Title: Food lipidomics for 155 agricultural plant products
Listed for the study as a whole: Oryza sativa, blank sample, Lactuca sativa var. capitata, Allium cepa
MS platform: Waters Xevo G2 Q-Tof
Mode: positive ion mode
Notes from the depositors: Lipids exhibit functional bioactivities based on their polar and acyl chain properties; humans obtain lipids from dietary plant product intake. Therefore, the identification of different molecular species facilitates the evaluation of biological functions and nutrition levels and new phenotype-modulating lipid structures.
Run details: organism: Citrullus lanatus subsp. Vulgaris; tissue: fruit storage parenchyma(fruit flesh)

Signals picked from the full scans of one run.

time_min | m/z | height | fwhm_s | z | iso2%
8.15 | 167.033 | 4.7e2 | 6 | - | -
8.15 | 535.425 | 4.5e2 | 6 | - | -
8.15 | 851.775 | 4.5e2 | 3 | - | -
8.16 | 142.123 | 8.1e2 | 3 | - | -
8.16 | 279.164 | 3.4e2 | 3 | - | -
8.16 | 188.957 | 1.1e3 | 7 | - | -
8.16 | 1068.338 | 8.0e2 | 3 | - | -
8.16 | 786.597 | 5.1e2 | 2 | - | -
8.16 | 1072.358 | 4.3e2 | 2 | - | -
8.17 | 129.103 | 7.2e2 | 2 | - | -
8.17 | 171.147 | 6.0e2 | 2 | - | -
8.17 | 887.770 | 3.9e2 | 3 | - | -
8.17 | 217.108 | 3.5e2 | 3 | - | -
8.17 | 188.960 | 1.0e3 | 3 | - | -
8.17 | 427.375 | 7.3e2 | 5 | - | -
8.17 | 151.123 | 4.6e2 | 3 | - | -
8.17 | 890.802 | 3.1e2 | 1 | - | -
8.17 | 888.809 | 3.0e2 | 2 | - | -
8.18 | 683.651 | 7.9e2 | 4 | - | -
8.18 | 139.123 | 6.9e2 | 2 | - | -
8.18 | 137.106 | 5.2e2 | 2 | - | -
8.18 | 771.515 | 5.0e2 | 3 | - | -
8.18 | 994.845 | 9.8e2 | 3 | - | -
8.18 | 773.523 | 6.2e2 | 2 | - | -
8.18 | 158.158 | 5.0e2 | 3 | - | -
8.18 | 207.158 | 3.7e2 | 4 | - | -
8.18 | 190.957 | 9.8e2 | 7 | - | -
8.18 | 170.153 | 4.6e2 | 1 | - | -
8.19 | 155.117 | 7.9e2 | 4 | - | -
8.19 | 796.706 | 5.2e2 | 2 | - | -
8.19 | 936.775 | 5.1e2 | 2 | - | -
8.19 | 301.216 | 5.0e2 | 2 | - | -
8.19 | 149.026 | 4.7e2 | 3 | - | -
8.19 | 125.108 | 4.5e2 | 7 | - | -
8.19 | 796.747 | 8.9e2 | 3 | - | -
8.19 | 760.573 | 4.3e2 | 2 | - | -
8.19 | 959.846 | 3.8e2 | 5 | - | -
8.19 | 834.735 | 3.8e2 | 2 | - | -
8.19 | 409.386 | 3.2e2 | 5 | - | -
8.20 | 995.837 | 6.5e2 | 2 | - | -
8.20 | 848.737 | 4.5e2 | 3 | - | -
8.20 | 199.168 | 3.7e2 | 3 | - | -
8.20 | 823.742 | 3.6e2 | 1 | - | -
8.20 | 912.791 | 3.1e2 | 3 | - | -
8.20 | 993.810 | 8.1e2 | 3 | - | -
8.20 | 995.859 | 5.3e2 | 2 | - | -
8.20 | 171.153 | 5.0e2 | 2 | - | -
8.20 | 782.705 | 4.1e2 | 2 | - | -
8.20 | 251.187 | 3.4e2 | 4 | - | -
8.20 | 938.839 | 3.0e2 | 1 | - | -
8.21 | 888.788 | 7.0e2 | 6 | - | -
8.21 | 207.160 | 4.5e2 | 3 | - | -
8.21 | 553.436 | 3.3e2 | 3 | - | -
8.21 | 900.787 | 8.4e2 | 3 | - | -
8.21 | 392.285 | 8.3e2 | 9 | - | -
8.21 | 935.771 | 6.4e2 | 4 | 1 | -
8.21 | 820.748 | 6.2e2 | 3 | - | -
8.21 | 111.092 | 5.1e2 | 1 | - | -
8.21 | 917.807 | 4.4e2 | 2 | - | -
8.21 | 889.808 | 3.6e2 | 5 | - | -
8.21 | 852.788 | 3.2e2 | 4 | - | -
8.22 | 538.446 | 7.2e2 | 15 | - | -
8.22 | 183.136 | 5.3e2 | 4 | - | -
8.22 | 835.749 | 4.7e2 | 3 | - | -
8.22 | 151.127 | 4.0e2 | 3 | - | -
8.22 | 165.135 | 3.5e2 | 4 | - | -
8.22 | 850.784 | 7.2e2 | 9 | - | -
8.22 | 149.023 | 6.7e2 | 8 | - | -
8.22 | 958.857 | 5.6e2 | 5 | - | -
8.22 | 114.092 | 5.3e2 | 4 | - | -
8.22 | 980.826 | 5.0e2 | 3 | - | -
8.22 | 207.154 | 4.6e2 | 3 | - | -
8.23 | 887.781 | 7.3e2 | 9 | - | -
8.23 | 848.778 | 7.1e2 | 11 | - | -
8.23 | 538.437 | 7.0e2 | 8 | - | -
8.23 | 338.341 | 4.0e2 | 7 | - | -
8.24 | 171.148 | 6.7e2 | 4 | - | -
8.24 | 782.724 | 3.1e2 | 8 | - | -
8.25 | 158.150 | 6.5e2 | 4 | - | -
8.25 | 170.151 | 4.3e2 | 4 | - | -
8.25 | 910.789 | 3.1e2 | 9 | - | -
8.26 | 768.705 | 4.8e2 | 3 | - | -
8.27 | 943.816 | 8.0e2 | 10 | - | -
8.27 | 838.787 | 7.2e2 | 10 | - | -
8.27 | 878.748 | 6.0e2 | 5 | - | -
8.27 | 1002.877 | 5.5e2 | 5 | 1 | -
8.27 | 427.369 | 3.2e2 | 4 | - | -
8.28 | 128.106 | 8.9e2 | 7 | - | -
8.28 | 988.838 | 8.0e2 | 6 | - | -
8.28 | 944.837 | 3.4e2 | 5 | - | -
8.29 | 834.762 | 1.0e3 | 12 | 1 | 35
8.29 | 151.124 | 6.3e2 | 7 | - | -
8.29 | 125.104 | 5.2e2 | 5 | - | -
8.29 | 986.834 | 4.5e2 | 8 | - | -
8.29 | 893.691 | 4.2e2 | 5 | - | -
8.31 | 171.153 | 9.8e2 | 4 | - | -
8.31 | 955.867 | 3.0e2 | 5 | - | -
8.33 | 171.142 | 6.9e2 | 6 | - | -
8.33 | 966.825 | 4.9e2 | 9 | - | -
8.33 | 861.789 | 3.7e2 | 6 | - | -
8.33 | 1000.864 | 3.0e2 | 8 | 1 | -
8.34 | 954.825 | 1.1e3 | 5 | 1 | -
8.34 | 971.833 | 7.8e2 | 6 | - | -
8.34 | 798.760 | 4.3e2 | 6 | - | -
8.34 | 925.790 | 3.7e2 | 5 | - | -
8.34 | 987.849 | 3.0e2 | 8 | - | -
8.34 | 279.164 | 3.0e2 | 6 | - | -
8.36 | 190.963 | 3.7e2 | 7 | - | -
8.36 | 839.787 | 3.2e2 | 8 | - | -
8.39 | 188.952 | 4.2e2 | 4 | - | -
8.39 | 860.788 | 3.5e2 | 6 | - | -
8.40 | 852.767 | 4.4e2 | 3 | - | -
8.40 | 835.746 | 4.1e2 | 3 | - | -
8.41 | 142.120 | 6.1e2 | 4 | - | -
8.41 | 798.720 | 4.6e2 | 4 | - | -
8.42 | 851.777 | 6.1e2 | 3 | - | -
8.42 | 838.774 | 7.2e2 | 8 | - | -
8.42 | 149.928 | 5.8e2 | 2 | - | -
8.42 | 876.781 | 3.1e2 | 2 | - | -
8.43 | 860.738 | 5.8e2 | 2 | - | -
8.43 | 450.355 | 4.0e2 | 2 | - | -
8.43 | 184.149 | 3.5e2 | 3 | - | -
8.43 | 207.157 | 4.3e2 | 4 | - | -
8.43 | 978.825 | 3.5e2 | 2 | - | -
8.44 | 861.770 | 9.1e2 | 2 | 1 | -
8.44 | 301.212 | 5.8e2 | 1 | - | -
8.44 | 183.150 | 5.7e2 | 1 | - | -
8.44 | 972.857 | 3.6e2 | 5 | 1 | -
8.44 | 171.148 | 6.1e2 | 4 | - | -
8.44 | 155.114 | 5.7e2 | 3 | - | -
8.44 | 129.066 | 5.3e2 | 2 | - | -
8.44 | 929.811 | 4.1e2 | 4 | - | -
8.44 | 195.119 | 3.4e2 | 3 | - | -
8.45 | 824.770 | 1.1e3 | 2 | - | -
8.45 | 139.124 | 5.8e2 | 3 | - | -
8.45 | 924.800 | 5.6e2 | 6 | - | -
8.45 | 887.793 | 5.3e2 | 3 | - | -
8.45 | 545.509 | 3.2e2 | 3 | - | -
8.45 | 886.778 | 1.0e3 | 6 | - | -
8.45 | 850.759 | 8.1e2 | 2 | - | -
8.46 | 129.103 | 6.3e2 | 1 | - | -
8.46 | 199.171 | 3.6e2 | 2 | - | -
8.46 | 782.570 | 3.1e2 | 4 | - | -
8.46 | 863.773 | 1.0e3 | 3 | - | -
8.46 | 853.807 | 6.5e2 | 1 | - | -
8.46 | 865.792 | 5.6e2 | 3 | - | -
8.46 | 279.161 | 3.2e2 | 1 | - | -
8.46 | 538.436 | 4.8e2 | 2 | - | -
8.46 | 155.119 | 4.8e2 | 5 | - | -
8.46 | 836.760 | 4.6e2 | 2 | - | -
8.46 | 237.183 | 3.1e2 | 3 | - | -
8.47 | 188.959 | 1.1e3 | 7 | - | -
8.47 | 125.105 | 6.8e2 | 5 | - | -
8.47 | 848.808 | 5.0e2 | 3 | - | -
8.47 | 853.781 | 3.9e2 | 3 | - | -
8.47 | 865.825 | 3.2e2 | 6 | - | -
8.47 | 839.792 | 3.1e2 | 2 | - | -
8.47 | 151.121 | 5.1e2 | 1 | - | -
8.47 | 796.751 | 4.4e2 | 4 | - | -
8.47 | 825.759 | 3.4e2 | 1 | - | -
8.47 | 901.809 | 3.4e2 | 2 | - | -
8.47 | 760.571 | 3.3e2 | 2 | - | -
8.48 | 996.834 | 6.9e2 | 3 | - | -
8.48 | 887.782 | 6.6e2 | 2 | - | -
8.48 | 427.376 | 6.0e2 | 11 | - | -
8.48 | 450.353 | 4.9e2 | 2 | 1 | -
8.48 | 864.791 | 9.7e2 | 3 | - | -
8.48 | 851.793 | 6.1e2 | 2 | - | -
8.48 | 219.173 | 5.5e2 | 1 | - | -
8.48 | 955.783 | 4.5e2 | 3 | - | -
8.48 | 995.831 | 3.7e2 | 2 | - | -
8.49 | 128.108 | 1.0e3 | 5 | - | -
8.49 | 889.807 | 9.8e2 | 2 | - | -
8.49 | 852.789 | 8.6e2 | 7 | - | -
8.49 | 149.025 | 7.5e2 | 7 | - | -
8.49 | 838.784 | 6.5e2 | 2 | - | -
8.49 | 183.151 | 6.0e2 | 2 | - | -
8.49 | 866.813 | 4.7e2 | 4 | - | -
8.49 | 938.789 | 4.4e2 | 2 | - | -
8.49 | 880.777 | 3.3e2 | 2 | - | -
8.49 | 139.121 | 6.0e2 | 2 | - | -
8.49 | 170.155 | 3.5e2 | 1 | - | -
8.50 | 538.435 | 4.6e2 | 2 | - | -
8.50 | 199.168 | 4.3e2 | 2 | - | -
8.50 | 862.764 | 3.4e2 | 2 | - | -
8.50 | 836.775 | 5.9e2 | 2 | - | -
8.50 | 1145.371 | 3.2e2 | 2 | - | -
8.51 | 279.160 | 5.8e2 | 5 | - | -
8.51 | 171.148 | 5.4e2 | 3 | - | -
8.51 | 864.815 | 4.0e2 | 3 | - | -
8.51 | 956.833 | 3.9e2 | 1 | - | -
8.51 | 928.842 | 3.5e2 | 2 | - | -
8.51 | 812.774 | 3.0e2 | 2 | - | -
8.51 | 811.758 | 1.1e3 | 7 | - | -
8.51 | 864.765 | 3.2e2 | 2 | - | -
8.52 | 886.788 | 1.1e3 | 1 | - | -
8.52 | 965.854 | 4.5e2 | 2 | - | -
8.52 | 170.150 | 3.4e2 | 2 | - | -
8.52 | 912.774 | 3.1e2 | 1 | - | -
8.52 | 190.954 | 7.8e2 | 4 | - | -
8.52 | 889.765 | 7.6e2 | 1 | - | -
8.52 | 301.212 | 6.2e2 | 3 | - | -
8.52 | 854.718 | 3.4e2 | 6 | - | -
8.53 | 1143.372 | 6.1e2 | 4 | - | -
8.53 | 964.842 | 3.6e2 | 4 | - | -
8.53 | 964.863 | 6.3e2 | 4 | - | -
8.53 | 139.123 | 6.2e2 | 2 | - | -
8.53 | 853.789 | 6.1e2 | 3 | - | -
8.53 | 888.805 | 4.1e2 | 3 | - | -
8.53 | 156.142 | 4.8e2 | 4 | - | -
8.53 | 207.156 | 3.9e2 | 3 | - | -
8.53 | 1146.360 | 3.4e2 | 4 | - | -
8.54 | 1142.366 | 6.1e2 | 5 | - | -
8.54 | 125.108 | 6.0e2 | 2 | - | -
8.54 | 996.836 | 4.2e2 | 2 | - | -
8.54 | 926.821 | 4.0e2 | 3 | - | -
8.54 | 450.347 | 3.5e2 | 4 | - | -
8.56 | 234.053 | 5.4e2 | 4 | - | -
8.56 | 888.787 | 5.2e2 | 5 | - | -
8.56 | 925.795 | 4.1e2 | 5 | - | -
8.56 | 546.505 | 4.0e2 | 2 | - | -
8.56 | 839.801 | 3.1e2 | 2 | - | -
8.57 | 812.759 | 5.7e2 | 5 | - | -
8.57 | 945.824 | 4.0e2 | 8 | - | -
8.57 | 888.819 | 3.5e2 | 4 | - | -
8.57 | 913.801 | 3.1e2 | 4 | - | -
8.58 | 188.957 | 7.1e2 | 7 | - | -
8.58 | 931.837 | 6.0e2 | 6 | - | -
8.58 | 279.156 | 5.3e2 | 5 | - | -
8.58 | 953.817 | 4.9e2 | 5 | - | -
8.58 | 167.034 | 4.7e2 | 10 | - | -
8.58 | 392.277 | 4.3e2 | 5 | - | -
8.58 | 865.806 | 4.1e2 | 7 | - | -
8.58 | 880.770 | 4.1e2 | 5 | - | -
8.58 | 838.808 | 3.5e2 | 4 | - | -
8.58 | 199.178 | 3.4e2 | 2 | - | -
8.59 | 128.104 | 7.6e2 | 6 | - | -
8.59 | 890.814 | 6.7e2 | 3 | - | -
8.59 | 930.803 | 6.5e2 | 5 | - | -
8.59 | 149.021 | 5.6e2 | 6 | - | -
8.59 | 895.702 | 3.0e2 | 4 | - | -
8.60 | 852.798 | 7.7e2 | 5 | - | -
8.60 | 207.161 | 7.1e2 | 5 | - | -
8.60 | 930.863 | 3.4e2 | 5 | - | -
8.61 | 206.152 | 6.4e2 | 3 | - | -
8.61 | 974.852 | 6.4e2 | 8 | - | -
8.61 | 686.644 | 4.8e2 | 5 | - | -
8.61 | 945.857 | 4.4e2 | 5 | - | -
8.61 | 450.355 | 3.4e2 | 5 | - | -
8.62 | 921.722 | 1.0e3 | 2 | 1 | -
8.62 | 156.135 | 4.2e2 | 5 | - | -
8.62 | 927.781 | 4.1e2 | 6 | - | -
8.62 | 879.817 | 3.7e2 | 7 | - | -
8.63 | 957.847 | 6.2e2 | 5 | - | -
8.63 | 968.811 | 5.4e2 | 5 | - | -
8.63 | 889.784 | 4.1e2 | 6 | - | -
8.63 | 866.801 | 3.8e2 | 4 | - | -
8.63 | 879.728 | 3.6e2 | 3 | - | -
8.63 | 988.862 | 3.5e2 | 3 | - | -
8.65 | 921.738 | 8.5e2 | 3 | - | -
8.65 | 951.813 | 6.6e2 | 7 | 1 | -
8.65 | 147.926 | 6.3e2 | 7 | - | -
8.65 | 392.289 | 4.6e2 | 4 | - | -
8.65 | 923.736 | 3.0e2 | 6 | - | -
8.66 | 139.122 | 4.9e2 | 8 | - | -
8.66 | 156.138 | 3.3e2 | 5 | - | -
8.67 | 1018.888 | 5.1e2 | 6 | 1 | -
8.67 | 988.848 | 3.6e2 | 5 | - | -
8.69 | 301.212 | 7.9e2 | 5 | - | -
8.69 | 450.361 | 5.2e2 | 5 | - | -
8.69 | 673.595 | 2.9e2 | 4 | - | -
8.70 | 691.617 | 4.8e2 | 6 | - | -
8.70 | 207.160 | 5.4e2 | 4 | - | -
8.70 | 688.500 | 4.8e2 | 4 | - | -
8.70 | 878.812 | 4.4e2 | 8 | - | -
8.70 | 219.180 | 3.3e2 | 7 | - | -
8.71 | 852.796 | 4.5e2 | 4 | - | -
8.71 | 848.756 | 3.3e2 | 5 | - | -
8.72 | 234.059 | 3.8e2 | 4 | - | -
8.72 | 450.355 | 3.1e2 | 3 | - | -
8.72 | 165.139 | 3.0e2 | 15 | - | -
8.73 | 927.814 | 6.4e2 | 4 | - | -
8.73 | 279.161 | 4.0e2 | 3 | - | -
8.73 | 842.745 | 3.9e2 | 3 | - | -
8.74 | 868.749 | 3.5e2 | 4 | - | -
8.75 | 926.821 | 9.4e2 | 3 | - | -
8.75 | 882.787 | 5.9e2 | 3 | - | -
8.75 | 427.378 | 5.5e2 | 4 | - | -
8.75 | 970.858 | 3.9e2 | 5 | - | -
8.76 | 888.799 | 8.4e2 | 2 | - | -
8.76 | 155.120 | 6.7e2 | 3 | - | -
8.76 | 866.814 | 8.2e2 | 2 | 1 | 44
8.76 | 129.104 | 5.4e2 | 5 | - | -
8.76 | 409.381 | 3.5e2 | 3 | - | -
8.77 | 392.288 | 7.8e2 | 3 | - | -
8.77 | 125.105 | 4.5e2 | 2 | - | -
8.77 | 151.127 | 4.5e2 | 2 | - | -
8.77 | 971.849 | 3.5e2 | 2 | 1 | -
8.77 | 889.797 | 6.2e2 | 3 | - | -
8.77 | 829.724 | 4.5e2 | 2 | - | -
8.77 | 836.766 | 4.2e2 | 3 | - | -
8.77 | 111.093 | 3.8e2 | 3 | - | -
8.77 | 931.827 | 3.3e2 | 3 | - | -
8.78 | 147.934 | 1.0e3 | 3 | - | -
8.78 | 826.764 | 4.1e2 | 4 | - | -
8.78 | 207.155 | 8.7e2 | 2 | - | -
8.78 | 158.154 | 3.2e2 | 17 | - | -
8.79 | 889.816 | 4.6e2 | 1 | - | -
8.79 | 868.801 | 4.2e2 | 1 | - | -
8.79 | 852.814 | 8.6e2 | 1 | 1 | -
8.79 | 926.808 | 7.8e2 | 2 | - | -
8.80 | 155.117 | 8.0e2 | 3 | - | -
8.80 | 967.844 | 3.4e2 | 1 | - | -
8.80 | 865.801 | 7.6e2 | 5 | - | -
8.80 | 867.821 | 5.6e2 | 3 | - | -
8.80 | 301.222 | 5.0e2 | 3 | - | -
8.80 | 893.800 | 3.6e2 | 2 | - | -
8.80 | 957.824 | 6.7e2 | 4 | 1 | -
8.80 | 998.883 | 2.9e2 | 3 | - | -
8.81 | 171.150 | 6.9e2 | 5 | - | -
8.81 | 199.173 | 6.4e2 | 3 | - | -
8.81 | 929.828 | 4.0e2 | 2 | - | -
8.81 | 903.788 | 3.3e2 | 3 | - | -
8.81 | 866.798 | 9.6e2 | 3 | 1 | -
8.81 | 997.847 | 5.1e2 | 3 | 1 | -
8.81 | 942.859 | 4.9e2 | 2 | - | -
8.81 | 967.871 | 4.7e2 | 1 | - | -
8.82 | 151.124 | 5.7e2 | 2 | - | -
8.82 | 984.866 | 4.0e2 | 2 | - | -
8.82 | 673.587 | 5.1e2 | 3 | - | -
8.82 | 853.792 | 4.7e2 | 3 | - | -
8.82 | 450.353 | 3.9e2 | 3 | - | -
8.83 | 137.110 | 7.8e2 | 2 | - | -
8.83 | 865.787 | 6.6e2 | 1 | - | -
8.83 | 279.163 | 8.0e2 | 2 | - | -
8.83 | 957.840 | 7.2e2 | 2 | - | -
8.83 | 855.741 | 5.0e2 | 3 | - | -
8.83 | 139.125 | 6.2e2 | 8 | - | -
8.83 | 155.121 | 6.0e2 | 3 | - | -
8.83 | 720.661 | 4.0e2 | 3 | - | -
8.83 | 553.437 | 3.8e2 | 3 | - | -
8.83 | 894.821 | 3.0e2 | 3 | - | -
8.84 | 1056.887 | 3.7e2 | 1 | - | -
8.84 | 163.133 | 3.5e2 | 2 | - | -
8.84 | 680.626 | 3.5e2 | 2 | - | -
8.85 | 956.835 | 1.0e3 | 3 | 1 | -
8.85 | 865.813 | 5.8e2 | 1 | - | -
8.85 | 301.217 | 5.2e2 | 3 | - | -
8.85 | 661.584 | 4.4e2 | 5 | - | -
8.85 | 450.361 | 3.8e2 | 2 | - | -
8.85 | 151.118 | 6.3e2 | 5 | - | -
8.85 | 691.637 | 5.5e2 | 2 | - | -
8.85 | 920.832 | 4.1e2 | 3 | - | -
8.85 | 998.843 | 3.0e2 | 4 | - | -
8.86 | 679.616 | 5.9e2 | 6 | - | -
8.86 | 537.429 | 5.7e2 | 3 | - | -
8.86 | 392.291 | 5.7e2 | 2 | - | -
8.86 | 155.118 | 5.6e2 | 1 | - | -
8.86 | 894.844 | 3.5e2 | 3 | - | -
8.86 | 838.769 | 6.3e2 | 6 | - | -
8.86 | 758.566 | 3.0e2 | 2 | - | -
8.86 | 167.039 | 2.9e2 | 2 | - | -
8.87 | 1216.381 | 6.9e2 | 1 | - | -
8.87 | 207.160 | 4.8e2 | 5 | - | -
8.87 | 338.340 | 3.9e2 | 4 | - | -
8.87 | 219.177 | 3.1e2 | 4 | - | -
8.87 | 866.799 | 7.4e2 | 2 | - | -
8.87 | 183.153 | 7.4e2 | 2 | - | -
8.87 | 691.620 | 7.1e2 | 5 | - | -
8.87 | 927.810 | 6.6e2 | 2 | 1 | -
8.87 | 199.169 | 3.8e2 | 5 | - | -
8.87 | 906.818 | 3.1e2 | 2 | - | -
8.87 | 279.153 | 3.1e2 | 4 | - | -
8.87 | 156.140 | 6.2e2 | 2 | - | -
8.87 | 151.123 | 6.1e2 | 2 | - | -
8.87 | 946.853 | 4.8e2 | 1 | - | -
8.87 | 158.157 | 3.2e2 | 5 | - | -
8.88 | 950.824 | 5.8e2 | 2 | - | -
8.88 | 301.215 | 4.9e2 | 9 | - | -
8.88 | 129.108 | 3.3e2 | 2 | - | -
8.88 | 537.436 | 1.0e3 | 5 | 1 | -
8.88 | 888.777 | 7.7e2 | 4 | - | -
8.88 | 427.378 | 5.8e2 | 9 | - | -
8.88 | 824.738 | 4.8e2 | 3 | - | -
8.88 | 893.867 | 4.5e2 | 4 | - | -
8.88 | 966.843 | 4.4e2 | 3 | 1 | -
8.88 | 155.122 | 3.4e2 | 5 | - | -
8.89 | 920.856 | 8.8e2 | 2 | - | -
8.89 | 183.150 | 8.3e2 | 10 | - | -
8.89 | 993.885 | 5.0e2 | 8 | 1 | -
8.90 | 840.755 | 5.2e2 | 3 | - | -
8.90 | 957.861 | 3.3e2 | 4 | - | -
8.91 | 891.818 | 9.7e2 | 4 | - | -
8.91 | 883.743 | 4.1e2 | 4 | - | -
8.91 | 897.728 | 3.9e2 | 7 | - | -
8.91 | 836.782 | 3.0e2 | 6 | - | -
8.92 | 791.737 | 7.0e2 | 5 | - | -
8.92 | 546.504 | 4.2e2 | 7 | - | -
8.92 | 538.442 | 3.6e2 | 8 | - | -
8.92 | 985.840 | 3.5e2 | 2 | - | -
